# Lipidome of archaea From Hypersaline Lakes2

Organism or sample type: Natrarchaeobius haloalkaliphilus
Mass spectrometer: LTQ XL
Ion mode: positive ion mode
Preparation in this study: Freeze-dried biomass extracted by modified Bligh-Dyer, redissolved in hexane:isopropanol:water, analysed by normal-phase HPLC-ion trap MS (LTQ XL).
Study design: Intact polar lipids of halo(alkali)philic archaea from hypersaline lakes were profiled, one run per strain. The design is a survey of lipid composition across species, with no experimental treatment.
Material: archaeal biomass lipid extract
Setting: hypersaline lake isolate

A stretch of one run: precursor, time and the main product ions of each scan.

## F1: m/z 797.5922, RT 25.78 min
- 547.4056|1000
- 383.3569|569
- 339.2175|370
- 709.5883|365
- 309.2303|336
- 265.2723|328
- 753.4689|328
- 221.1949|320
- 177.1264|300
- 353.3350|274
- 548.3912|259
- 397.3760|217
- 441.4657|200
- 533.6818|139
- 459.4307|134
- 665.6029|121
- 691.2957|120
- 384.3875|118
- 485.2708|115
- 381.3324|109
- 754.5471|108
- 223.2617|103
- 710.5012|99
- 621.4733|99
- 577.3995|95
- 337.3562|93
- 779.4794|86
- 283.2091|81

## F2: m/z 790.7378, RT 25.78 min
- 771.6323|1000
- 772.5881|479
- 773.5707|125
- 547.4098|53
- 357.2961|53
- 313.2845|44
- 309.2625|33
- 353.2861|32
- 774.6141|30
- 265.2998|29
- 177.1592|29
- 683.5042|24
- 221.1761|21
- 397.4007|20
- 548.5215|20
- 727.6481|17
- 441.4293|16
- 485.4061|13
- 728.7305|13
- 358.3227|11
- 639.5117|11
- 753.4764|10

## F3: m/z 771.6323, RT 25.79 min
- 547.4315|1000
- 357.3162|817
- 683.4763|583
- 727.6751|530
- 353.2245|453
- 309.3206|433
- 265.2856|408
- 221.1192|379
- 397.2692|339
- 177.1450|314
- 507.4783|258
- 441.3793|257
- 551.4491|232
- 684.7049|213
- 639.5187|197
- 548.3701|166
- 728.7738|146
- 485.2758|144
- 358.3344|124
- 753.2798|102
- 595.5384|92
- 267.1085|86
- 161.1847|83
- 459.4208|81
- 354.2494|80
- 665.3363|76
- 311.3196|76
- 400.9587|72

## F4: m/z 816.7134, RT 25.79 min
- 797.6497|1000
- 798.5925|436
- 799.5961|235
- 547.4892|67
- 800.6402|60
- 309.3102|44
- 339.3300|39
- 265.2093|36
- 353.3815|32
- 177.1355|30
- 383.3256|30
- 397.3334|28
- 221.2634|20
- 753.6067|19
- 441.3894|18
- 709.4727|16
- 384.4008|13
- 340.4196|13
- 577.4680|11
- 548.4531|10

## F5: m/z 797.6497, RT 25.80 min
- 547.4396|1000
- 339.2515|741
- 709.6711|717
- 383.4105|715
- 309.2245|645
- 753.6242|588
- 265.1887|485
- 353.4300|460
- 177.2076|425
- 221.2700|379
- 397.2814|327
- 485.4502|295
- 441.3931|264
- 710.6299|248
- 665.5900|247
- 340.3725|219
- 548.5182|192
- 533.4199|168
- 459.4513|160
- 754.7049|148
- 311.3022|146
- 219.2300|146
- 489.5307|133
- 384.4052|133
- 337.2502|124
- 779.5027|119
- 691.3348|116
- 559.8340|114

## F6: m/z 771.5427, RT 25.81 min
- 547.4059|1000
- 357.2234|881
- 309.3466|676
- 313.2562|662
- 265.2512|543
- 727.5530|508
- 353.3675|488
- 221.2133|481
- 683.5749|458
- 177.1612|400
- 397.2020|346
- 441.3145|211
- 548.4995|185
- 507.6094|178
- 728.5505|164
- 551.5050|149
- 485.3430|149
- 684.6756|147
- 358.3029|141
- 577.5068|119
- 753.5667|101
- 463.4781|94
- 354.3280|91
- 595.4754|88
- 639.6398|85
- 459.3892|82
- 503.2960|80
- 355.1910|73

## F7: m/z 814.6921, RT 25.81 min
- 797.5869|1000
- 798.6385|452
- 795.5319|131
- 796.6642|85
- 547.4747|64
- 339.2151|49
- 265.2249|38
- 309.2256|32
- 353.1879|31
- 383.2885|30
- 397.3609|30
- 709.4852|26
- 221.1642|23
- 753.5021|21
- 548.4905|17
- 441.4745|17
- 485.3399|12
- 665.6372|11
- 779.5651|11
- 533.6462|11
- 384.3848|10

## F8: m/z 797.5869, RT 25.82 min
- 547.4448|1000
- 753.6268|394
- 265.2204|358
- 339.3660|358
- 309.2549|325
- 383.3648|311
- 177.1632|281
- 221.1554|275
- 353.1895|242
- 709.8080|234
- 397.2729|194
- 548.4293|160
- 441.3942|150
- 709.1812|136
- 710.7204|134
- 665.6232|125
- 503.4747|121
- 459.3174|120
- 577.6219|103
- 485.4117|93
- 533.5762|79
- 754.6147|77
- 513.5809|76
- 340.2188|76
- 515.5258|72
- 384.4442|70
- 691.6536|68
- 469.3936|65

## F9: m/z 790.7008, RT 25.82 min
- 771.5213|1000
- 772.6093|451
- 773.6047|124
- 547.5872|50
- 406.3944|48
- 357.2278|46
- 313.3290|44
- 265.1249|41
- 309.3239|35
- 353.3110|33
- 727.6013|29
- 177.2304|25
- 221.1467|23
- 774.7282|20
- 548.6655|19
- 397.3699|18
- 683.6270|17
- 358.3208|15
- 441.4073|14
- 314.3721|11
- 401.0316|11

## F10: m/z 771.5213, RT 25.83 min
- 357.2482|1000
- 547.4488|966
- 313.3475|708
- 727.5685|678
- 683.5922|538
- 177.1335|508
- 309.3301|491
- 265.1954|443
- 353.3804|438
- 441.2689|316
- 221.1762|312
- 397.4221|258
- 684.6311|233
- 728.6936|195
- 358.3499|180
- 485.2153|178
- 548.4094|171
- 665.3201|159
- 314.3134|143
- 161.1562|135
- 639.6129|135
- 753.4592|132
- 551.6612|119
- 401.1553|105
- 463.3365|99
- 595.5376|99
- 529.4173|96
- 205.0821|82

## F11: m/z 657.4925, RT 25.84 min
- 503.3994|1000
- 287.2193|720
- 243.2233|630
- 265.2122|619
- 613.4628|615
- 569.4769|604
- 309.2130|579
- 177.1847|529
- 221.2299|440
- 353.2286|402
- 397.3227|266
- 504.4971|197
- 437.3680|185
- 441.4545|177
- 614.4252|167
- 227.2598|163
- 525.5456|162
- 551.3525|153
- 570.6077|140
- 485.2641|136
- 393.4268|135
- 639.3699|122
- 481.3098|111
- 459.3813|105
- 223.2158|105
- 419.2635|104
- 267.3150|99
- 415.3321|97

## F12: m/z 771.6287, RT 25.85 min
- 547.3841|1000
- 357.2639|903
- 313.2700|693
- 265.1098|576
- 309.2659|570
- 727.5211|533
- 177.1978|501
- 353.2833|478
- 683.6227|435
- 221.1128|374
- 728.5997|275
- 397.2786|270
- 548.4451|215
- 551.5941|214
- 441.3718|211
- 639.6719|208
- 485.3726|196
- 529.4348|142
- 401.1769|121
- 684.7652|114
- 459.3345|109
- 595.5588|107
- 753.4841|105
- 358.3747|102
- 665.2994|95
- 596.5176|89
- 463.4005|89
- 577.2541|79

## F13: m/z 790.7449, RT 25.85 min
- 771.6517|1000
- 772.5489|356
- 773.5721|103
- 547.4623|50
- 406.4872|45
- 357.3116|43
- 313.3696|40
- 309.2291|37
- 265.2391|33
- 397.2819|25
- 353.3120|24
- 221.2016|23
- 774.6308|23
- 177.1184|21
- 683.6483|20
- 441.3471|18
- 727.6243|17
- 548.4261|12
- 358.4100|11
- 485.2054|10

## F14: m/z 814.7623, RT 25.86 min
- 797.6527|1000
- 798.5997|491
- 797.0383|307
- 795.6243|231
- 547.4636|95
- 339.3322|47
- 265.2403|47
- 383.2218|45
- 177.2005|43
- 309.3350|41
- 353.2646|40
- 397.3138|33
- 753.7040|30
- 709.5418|27
- 221.0581|25
- 441.4677|23
- 548.5552|18
- 485.3233|15
- 459.3239|15
- 779.4844|13
- 754.6685|12
- 691.6440|12
- 381.3058|12
- 384.3251|11
- 577.5862|11
- 559.1314|11
- 340.2776|11
- 427.3719|10

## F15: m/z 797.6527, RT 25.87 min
- 547.3654|1000
- 309.1948|483
- 753.5559|397
- 339.2936|372
- 709.5506|367
- 265.2117|340
- 383.2764|335
- 177.1604|301
- 353.2285|301
- 221.2147|219
- 397.3268|203
- 548.4311|184
- 337.3522|170
- 485.3104|168
- 577.6776|164
- 441.2197|142
- 665.7562|140
- 295.3233|138
- 503.3469|132
- 381.4653|126
- 754.6849|108
- 529.4089|99
- 710.5475|97
- 779.4852|95
- 489.5087|94
- 471.4219|93
- 425.3441|92
- 707.6260|79

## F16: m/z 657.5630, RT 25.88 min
- 503.4131|1000
- 287.2167|687
- 569.5033|513
- 243.2882|511
- 177.1974|503
- 613.5458|498
- 265.2086|482
- 309.2308|411
- 221.2504|312
- 353.3407|281
- 133.0918|280
- 397.2850|214
- 525.5439|195
- 639.5334|177
- 504.4394|175
- 199.1136|166
- 161.0942|156
- 415.4508|153
- 331.1701|139
- 393.4328|138
- 441.2669|137
- 437.4250|134
- 614.6092|127
- 570.5502|123
- 481.5074|118
- 244.2914|107
- 459.4689|102
- 288.2793|101

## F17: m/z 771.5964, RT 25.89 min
- 547.4041|1000
- 357.2552|745
- 313.2708|676
- 683.6067|445
- 353.2961|431
- 727.6230|426
- 221.1067|419
- 177.2032|398
- 265.2094|390
- 309.2949|376
- 397.2990|277
- 441.2799|243
- 485.4256|200
- 728.4954|184
- 551.5317|170
- 548.4493|155
- 507.6085|145
- 595.5068|139
- 753.4307|128
- 665.4286|121
- 463.4838|119
- 459.3320|107
- 639.4752|106
- 267.3135|97
- 358.2655|97
- 533.0098|86
- 442.3970|85
- 529.3787|82

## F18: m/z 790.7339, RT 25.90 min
- 771.5586|1000
- 772.5457|444
- 773.5949|131
- 406.3574|68
- 547.4290|53
- 357.2363|47
- 313.3397|45
- 309.3291|34
- 177.1475|31
- 683.6035|30
- 353.3447|29
- 265.1316|29
- 727.6318|27
- 397.3292|26
- 774.7401|19
- 485.3909|15
- 441.3571|14
- 548.5165|13
- 401.1704|11
- 358.4237|10
- 595.6540|10

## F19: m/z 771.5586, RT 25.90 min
- 357.3325|1000
- 547.4156|888
- 313.2651|687
- 727.6255|569
- 683.5758|547
- 309.3069|491
- 353.2375|490
- 265.1500|417
- 177.1222|393
- 221.2181|350
- 397.4106|345
- 548.4144|220
- 728.6799|213
- 441.4003|179
- 639.4778|158
- 684.5616|157
- 485.3577|154
- 551.5801|153
- 507.3961|136
- 459.4518|101
- 463.4277|100
- 314.3701|98
- 269.2968|93
- 753.3391|90
- 640.5555|86
- 267.1578|85
- 503.3775|81
- 665.5271|81

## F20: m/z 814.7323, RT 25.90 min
- 797.5226|1000
- 798.6856|331
- 795.6567|209
- 547.4476|63
- 353.2997|40
- 309.2757|34
- 177.1758|34
- 265.2808|33
- 397.3516|31
- 709.6298|25
- 383.4193|24
- 221.2338|23
- 753.6552|21
- 441.2133|16
- 485.3455|14
- 548.5091|12
- 381.4288|12
- 691.4780|10
- 337.3298|10

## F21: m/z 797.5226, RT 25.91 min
- 547.5509|1000
- 753.6384|403
- 177.1777|363
- 309.2569|343
- 339.2602|329
- 709.5414|306
- 383.3871|279
- 265.2824|266
- 397.4845|259
- 441.3768|239
- 353.2659|233
- 221.2411|203
- 275.3090|170
- 337.3820|131
- 459.4722|129
- 548.4731|128
- 665.5561|117
- 529.4622|108
- 533.5134|106
- 503.3433|105
- 381.3359|99
- 710.5226|90
- 577.5294|88
- 485.4798|87
- 751.5662|84
- 382.7809|76
- 689.5585|73
- 779.3044|73

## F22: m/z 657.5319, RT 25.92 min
- 503.4550|1000
- 287.1501|667
- 243.2951|615
- 569.5074|537
- 613.5302|533
- 309.3596|445
- 265.2824|422
- 353.2413|314
- 221.2723|259
- 397.2245|258
- 133.1493|231
- 504.5268|224
- 614.5184|181
- 525.4683|153
- 199.1874|141
- 161.1977|130
- 415.4228|130
- 441.4040|125
- 485.3641|121
- 639.4808|118
- 459.2634|114
- 637.4510|107
- 481.5295|102
- 267.2649|97
- 570.6540|94
- 393.4365|92
- 331.0598|89
- 463.2079|77

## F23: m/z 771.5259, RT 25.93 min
- 547.4343|1000
- 357.3218|929
- 313.3145|762
- 727.6009|726
- 309.3499|627
- 265.2038|588
- 177.2089|572
- 683.5475|487
- 353.2827|407
- 221.1625|351
- 397.3828|336
- 639.6231|286
- 441.4052|220
- 684.6628|204
- 548.5040|181
- 485.3199|159
- 267.3001|157
- 595.6488|154
- 551.5730|142
- 728.5851|138
- 753.4295|131
- 665.4583|125
- 459.3743|123
- 314.3823|122
- 529.3384|110
- 401.1373|103
- 269.2349|99
- 503.4300|98

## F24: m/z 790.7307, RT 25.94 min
- 771.5825|1000
- 772.5827|441
- 773.5985|121
- 406.4224|114
- 357.2532|59
- 547.3629|47
- 313.2803|47
- 265.2844|33
- 353.2126|33
- 177.2050|29
- 309.2279|26
- 683.5372|23
- 727.6576|23
- 407.4865|21
- 774.5626|19
- 397.4407|16
- 441.2454|14
- 548.4510|13
- 358.4191|11
- 401.2286|10
- 485.2123|10

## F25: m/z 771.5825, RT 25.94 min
- 547.4390|1000
- 357.2923|994
- 727.5315|709
- 265.1852|647
- 313.1817|618
- 683.5433|537
- 177.2249|480
- 309.3034|411
- 353.3467|382
- 221.2310|377
- 397.3195|325
- 441.3572|285
- 684.5496|190
- 548.4297|188
- 665.5919|186
- 639.6454|185
- 728.6699|163
- 358.3547|157
- 314.3837|151
- 753.5096|147
- 507.5262|145
- 485.3993|129
- 503.3641|128
- 529.3145|124
- 533.2801|106
- 401.1449|97
- 223.2557|96
- 355.4001|92

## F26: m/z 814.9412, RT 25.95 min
- 797.5972|1000
- 798.6234|436
- 795.5259|288
- 796.6915|135
- 547.4716|66
- 799.8146|66
- 265.1800|44
- 309.3394|42
- 339.2736|41
- 383.2122|41
- 353.2401|36
- 397.3679|35
- 709.5356|29
- 753.5840|21
- 441.3622|20
- 221.1531|19
- 812.8045|18
- 754.5772|16
- 337.3620|15
- 548.4653|13
- 485.5452|13
- 559.5460|12
- 533.5998|11
- 779.6641|11
- 459.3375|11
- 427.1266|11
- 381.4216|11
- 665.4962|10

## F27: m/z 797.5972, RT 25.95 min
- 547.4400|1000
- 339.2531|497
- 709.4526|474
- 177.1439|446
- 753.5442|415
- 383.2637|397
- 309.1987|396
- 548.4180|360
- 221.2332|284
- 265.2379|280
- 353.1930|264
- 397.4124|243
- 485.3530|219
- 779.6439|192
- 665.5726|174
- 710.5352|173
- 381.1849|164
- 533.5793|158
- 603.1492|150
- 459.3613|147
- 754.6134|129
- 503.5340|127
- 425.4418|126
- 340.3299|126
- 441.3735|111
- 310.3112|108
- 267.1646|101
- 415.4281|94

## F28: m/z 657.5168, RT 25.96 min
- 503.3750|1000
- 287.2590|592
- 569.4857|491
- 613.4290|489
- 177.1986|466
- 265.2216|416
- 243.1948|386
- 309.2825|381
- 353.3384|358
- 221.2057|329
- 397.2956|266
- 227.2698|228
- 504.4342|216
- 161.1918|164
- 639.6096|156
- 485.4512|151
- 614.4994|140
- 481.4013|139
- 525.4140|132
- 570.5660|128
- 415.2829|104
- 459.3078|104
- 331.1339|99
- 288.3007|91
- 244.2141|89
- 507.4134|88
- 441.3696|86
- 199.0436|81

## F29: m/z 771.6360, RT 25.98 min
- 547.3796|1000
- 357.2522|987
- 313.3074|802
- 727.6172|664
- 309.2456|563
- 265.1657|562
- 177.1078|486
- 683.5488|473
- 353.3087|469
- 221.2469|413
- 441.3174|345
- 397.3754|317
- 728.7181|229
- 753.4647|204
- 684.6039|201
- 548.3477|193
- 358.2682|177
- 551.6858|165
- 485.3644|158
- 503.5205|152
- 223.2250|150
- 507.5352|138
- 311.3126|136
- 267.3197|126
- 665.5393|119
- 639.4837|118
- 751.4649|117
- 529.3628|107

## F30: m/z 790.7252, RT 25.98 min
- 771.5891|1000
- 772.5873|419
- 406.4743|189
- 773.5762|123
- 547.3292|49
- 357.3257|48
- 407.4700|33
- 309.2222|31
- 353.3541|29
- 774.6942|25
- 727.6374|24
- 265.2739|23
- 397.3104|22
- 177.1656|21
- 441.3344|20
- 683.6120|19
- 548.4203|14

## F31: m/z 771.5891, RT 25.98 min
- 547.4406|1000
- 357.2665|691
- 313.3050|581
- 727.5087|492
- 683.5372|443
- 265.2479|433
- 353.2524|383
- 309.2717|360
- 177.1853|297
- 397.3177|291
- 548.3981|271
- 441.4114|260
- 221.1442|259
- 459.4073|152
- 463.6502|149
- 728.6052|148
- 267.3297|144
- 595.6870|144
- 358.2896|139
- 507.7131|136
- 639.5646|123
- 551.5475|105
- 314.2974|102
- 684.5850|101
- 485.4327|94
- 310.2626|93
- 401.0078|92
- 269.2961|81

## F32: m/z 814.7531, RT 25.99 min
- 797.6065|1000
- 798.6977|405
- 795.5618|260
- 796.7033|152
- 547.4230|76
- 309.2416|42
- 353.3170|38
- 383.3423|38
- 339.3563|37
- 265.2885|34
- 397.3516|30
- 221.1523|30
- 753.5915|30
- 177.1174|22
- 709.7150|22
- 441.3693|21
- 247.1607|16
- 548.4355|15
- 779.5290|15
- 529.3104|14
- 603.3835|14
- 381.3862|13
- 485.3631|13
- 754.6039|12
- 812.6085|12
- 311.3497|11
- 751.7343|11
- 577.4448|11

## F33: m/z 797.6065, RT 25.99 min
- 547.4490|1000
- 339.3431|394
- 753.6360|368
- 265.2553|356
- 353.2386|338
- 383.2928|288
- 309.3725|287
- 709.6321|231
- 221.1758|222
- 548.4727|188
- 397.3014|175
- 337.3605|145
- 441.3919|140
- 665.6475|139
- 754.6744|130
- 621.7007|116
- 533.5069|97
- 577.3319|96
- 459.4128|92
- 707.6387|91
- 503.5068|84
- 529.4666|81
- 710.7527|79
- 425.3293|79
- 778.9153|76
- 267.2688|68
- 311.2739|65
- 777.6384|64

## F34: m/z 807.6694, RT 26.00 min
- 653.6161|1000
- 373.3055|708
- 733.5751|671
- 527.3536|649
- 357.3889|610
- 789.5622|578
- 211.0469|344
- 339.2181|319
- 509.5287|315
- 734.6895|311
- 654.7254|280
- 790.6544|197
- 528.4350|191
- 788.5895|172
- 374.3624|130
- 358.3704|119
- 453.5201|112
- 805.6663|109
- 592.5573|86
- 807.6793|84
- 787.5339|75
- 355.3343|73
- 510.5410|73
- 197.1229|73
- 183.1528|69
- 340.3591|60
- 535.4720|57
- 791.5992|57

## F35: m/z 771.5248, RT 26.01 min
- 547.4048|1000
- 357.2682|697
- 313.3065|650
- 727.6462|470
- 177.1665|424
- 353.3299|413
- 309.3158|399
- 683.5476|386
- 397.3930|333
- 265.2751|270
- 441.3281|196
- 728.5995|187
- 751.4839|181
- 548.5237|167
- 639.5222|164
- 267.2820|146
- 684.7176|144
- 485.4044|143
- 507.4537|125
- 551.5532|123
- 311.2715|122
- 503.4833|115
- 595.5208|105
- 577.2897|103
- 459.4416|103
- 269.2404|100
- 219.1646|98
- 358.2261|98

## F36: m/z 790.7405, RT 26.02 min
- 771.6746|1000
- 772.6166|401
- 406.4778|274
- 773.5777|120
- 357.2875|58
- 407.3726|47
- 547.3649|45
- 313.3452|36
- 353.3321|34
- 309.2562|33
- 265.3211|28
- 177.1006|24
- 727.5989|24
- 221.2393|23
- 683.5388|22
- 397.3522|20
- 774.5230|18
- 548.5239|17
- 485.2819|14
- 441.3423|13
- 358.2758|11
- 684.6959|10

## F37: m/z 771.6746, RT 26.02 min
- 357.2683|1000
- 547.3860|982
- 313.2952|712
- 265.3219|658
- 309.2259|629
- 727.6992|567
- 353.2589|537
- 683.5357|506
- 177.2088|422
- 397.3174|319
- 441.2686|281
- 221.2165|277
- 639.5154|250
- 548.3070|244
- 753.2988|189
- 551.5588|179
- 684.7108|179
- 665.3754|173
- 595.5780|168
- 503.4581|146
- 507.4501|139
- 269.2834|139
- 728.7043|125
- 161.1689|123
- 401.0739|118
- 358.2395|117
- 485.3359|112
- 267.2578|110

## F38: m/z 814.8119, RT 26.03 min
- 797.6591|1000
- 798.6378|438
- 795.5704|277
- 796.7486|181
- 547.3691|88
- 265.2105|46
- 339.2607|44
- 309.2722|43
- 383.3621|39
- 353.3226|36
- 177.1355|32
- 397.4146|30
- 441.3697|28
- 221.1698|27
- 779.3127|27
- 753.5668|24
- 548.5298|21
- 247.0987|18
- 709.4811|17
- 577.3992|17
- 485.3660|16
- 603.4720|15
- 754.7849|15
- 812.6668|14
- 778.1519|13
- 337.3904|12
- 381.4415|12
- 710.5694|11

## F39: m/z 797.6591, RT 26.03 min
- 547.3695|1000
- 709.4580|513
- 383.3603|459
- 753.5619|393
- 265.2532|387
- 339.3380|372
- 548.4704|356
- 353.2330|356
- 309.1788|337
- 177.1462|296
- 397.3737|290
- 441.3864|221
- 665.5900|207
- 221.1413|201
- 754.5826|169
- 337.3506|153
- 533.5764|150
- 459.4631|149
- 710.6018|140
- 485.3289|131
- 267.3046|123
- 603.6378|112
- 577.6804|100
- 779.5075|98
- 472.1491|97
- 425.4753|97
- 223.2626|91
- 557.6002|89

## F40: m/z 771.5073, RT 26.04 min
- 357.2278|1000
- 547.4487|998
- 727.5663|778
- 313.3207|773
- 309.3049|544
- 683.6353|521
- 265.1885|425
- 353.3713|419
- 751.4345|400
- 221.2548|382
- 397.2599|355
- 441.2633|262
- 485.4081|207
- 551.5579|173
- 752.4953|165
- 639.6619|158
- 548.4951|142
- 665.2390|138
- 459.4544|133
- 753.5408|130
- 463.5327|124
- 161.0872|118
- 415.4998|115
- 358.2924|114
- 595.5914|102
- 728.6502|99
- 175.1029|87
- 269.2365|86

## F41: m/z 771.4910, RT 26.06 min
- 357.2867|1000
- 547.3261|879
- 313.3691|747
- 309.2590|630
- 265.1793|616
- 683.6996|597
- 353.3853|499
- 221.2749|446
- 727.6505|424
- 751.4126|410
- 397.2417|347
- 177.1926|300
- 441.2308|273
- 485.4578|232
- 548.4244|214
- 639.5624|197
- 267.2591|196
- 753.4452|192
- 507.5600|189
- 752.4316|185
- 684.7230|182
- 551.5405|180
- 463.4805|167
- 269.3246|149
- 728.6996|144
- 314.3744|142
- 665.4985|132
- 358.2734|126

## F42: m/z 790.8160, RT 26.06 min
- 771.5194|1000
- 406.4126|513
- 772.6058|478
- 773.5903|136
- 407.4509|81
- 357.2137|59
- 547.4069|44
- 313.2375|36
- 265.2041|34
- 309.2295|34
- 353.3106|30
- 727.6284|30
- 774.6245|27
- 177.1622|25
- 221.1634|25
- 397.3725|22
- 441.3407|20
- 683.6577|17
- 728.6208|17
- 548.4270|14
- 358.2919|12
- 314.2823|11
- 639.6245|11

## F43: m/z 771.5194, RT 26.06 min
- 547.4102|1000
- 357.1325|802
- 313.3301|596
- 177.1969|453
- 683.6083|435
- 727.6031|429
- 265.2347|425
- 309.3412|396
- 353.3361|368
- 397.3221|313
- 221.2319|252
- 728.4911|193
- 441.3848|170
- 269.2647|148
- 548.4981|136
- 639.6985|129
- 551.4032|128
- 358.3854|127
- 503.3953|123
- 529.3224|112
- 753.5848|105
- 219.1744|99
- 595.5099|98
- 283.2388|92
- 507.6983|90
- 665.3764|90
- 596.6464|89
- 485.4075|88

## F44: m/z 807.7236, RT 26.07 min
- 653.6193|1000
- 373.2833|735
- 527.4426|724
- 789.6687|670
- 357.3751|560
- 733.6127|532
- 654.7119|433
- 790.6501|373
- 734.6738|296
- 509.4532|275
- 211.1276|261
- 339.3512|214
- 592.4533|196
- 788.6242|159
- 374.3132|154
- 358.4171|138
- 535.4748|125
- 453.3992|122
- 435.4994|115
- 805.6617|112
- 528.4565|103
- 338.6697|91
- 591.4405|89
- 197.2258|85
- 355.3205|72
- 787.7888|68
- 340.3811|65
- 593.5035|64

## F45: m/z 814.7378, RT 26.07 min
- 797.7273|1000
- 797.0745|466
- 798.5892|453
- 795.7011|241
- 547.4439|86
- 353.3024|52
- 309.3383|46
- 265.1620|45
- 795.1004|44
- 383.3400|39
- 221.1137|33
- 177.1287|31
- 753.5903|30
- 441.3613|30
- 779.6721|28
- 709.6656|27
- 397.3836|25
- 247.1307|22
- 777.4827|22
- 603.5875|21
- 485.4402|21
- 548.5206|18
- 384.3043|18
- 812.5886|16
- 337.3195|15
- 604.6885|13
- 471.4194|12
- 665.4104|12

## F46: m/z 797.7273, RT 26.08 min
- 547.5038|1000
- 339.3812|522
- 265.1663|465
- 309.2095|423
- 383.4252|393
- 177.1943|343
- 353.3739|333
- 753.7368|321
- 397.4215|250
- 548.5351|231
- 441.3888|207
- 709.6240|204
- 533.5236|174
- 577.5053|163
- 778.6338|150
- 779.5419|143
- 754.6635|131
- 293.3627|131
- 665.5769|125
- 381.3758|122
- 647.3234|119
- 621.7108|114
- 753.0053|107
- 415.2515|104
- 515.4578|99
- 710.6811|98
- 691.5501|97
- 384.4223|94

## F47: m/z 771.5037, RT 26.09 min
- 357.1555|1000
- 547.3310|991
- 313.2546|780
- 727.5828|571
- 309.3205|545
- 265.2690|426
- 751.5966|406
- 353.3472|376
- 221.2766|341
- 683.6737|320
- 548.3573|289
- 397.2919|282
- 441.3542|234
- 507.5257|222
- 485.4433|188
- 752.5368|182
- 551.5383|181
- 728.6095|173
- 595.5604|169
- 311.3694|169
- 267.3004|164
- 684.6911|163
- 639.5984|159
- 223.1291|126
- 358.2302|121
- 161.1587|102
- 314.3929|102
- 753.5806|101

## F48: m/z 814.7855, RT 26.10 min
- 797.6070|1000
- 798.5836|383
- 796.7226|199
- 795.6854|192
- 547.5475|72
- 795.0443|56
- 309.2576|41
- 383.3358|38
- 265.2226|38
- 353.2185|30
- 397.2941|30
- 221.2123|28
- 753.4582|26
- 812.7509|24
- 441.3823|22
- 247.1093|18
- 754.7283|18
- 779.7155|16
- 709.5865|13
- 710.5647|13
- 485.4249|12
- 529.4417|12
- 778.6829|12
- 559.6000|11
- 523.4051|10
- 780.7281|10
- 427.1489|10

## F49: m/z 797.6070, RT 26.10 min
- 547.4645|1000
- 353.2687|485
- 265.2107|484
- 177.2097|464
- 383.3701|417
- 309.3220|401
- 709.8221|362
- 221.2100|335
- 753.6265|322
- 441.4243|301
- 397.3046|291
- 779.6889|248
- 709.1339|245
- 337.3544|211
- 548.4725|174
- 381.3789|171
- 382.4204|168
- 577.6014|138
- 485.3909|135
- 283.2894|132
- 338.8072|130
- 691.5335|130
- 778.5601|129
- 707.5999|121
- 275.2433|120
- 621.5269|116
- 754.6621|114
- 752.9482|101

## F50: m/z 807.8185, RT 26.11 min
- 789.6777|1000
- 653.5755|782
- 373.3033|714
- 733.6072|690
- 527.3961|562
- 654.5248|340
- 509.5359|295
- 211.0769|287
- 790.6375|281
- 734.7393|263
- 339.3655|243
- 337.4120|216
- 435.3378|185
- 592.4617|176
- 788.5575|150
- 374.4400|130
- 805.8168|117
- 528.4517|115
- 356.8049|99
- 453.4938|94
- 787.7519|79
- 591.4938|67
- 652.9631|65
- 183.2000|65
- 340.4036|64
- 791.5908|63
- 770.8010|62
- 535.6368|54

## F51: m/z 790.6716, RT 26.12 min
- 771.6295|1000
- 406.4741|745
- 772.6104|423
- 773.5768|116
- 357.3739|52
- 547.4212|47
- 313.3448|38
- 309.3304|35
- 265.2672|32
- 353.2596|29
- 221.2710|27
- 397.3362|26
- 177.1126|24
- 774.6365|23
- 683.5242|21
- 727.6443|20
- 753.3798|14
- 358.3695|14
- 548.4263|12
- 314.3465|10
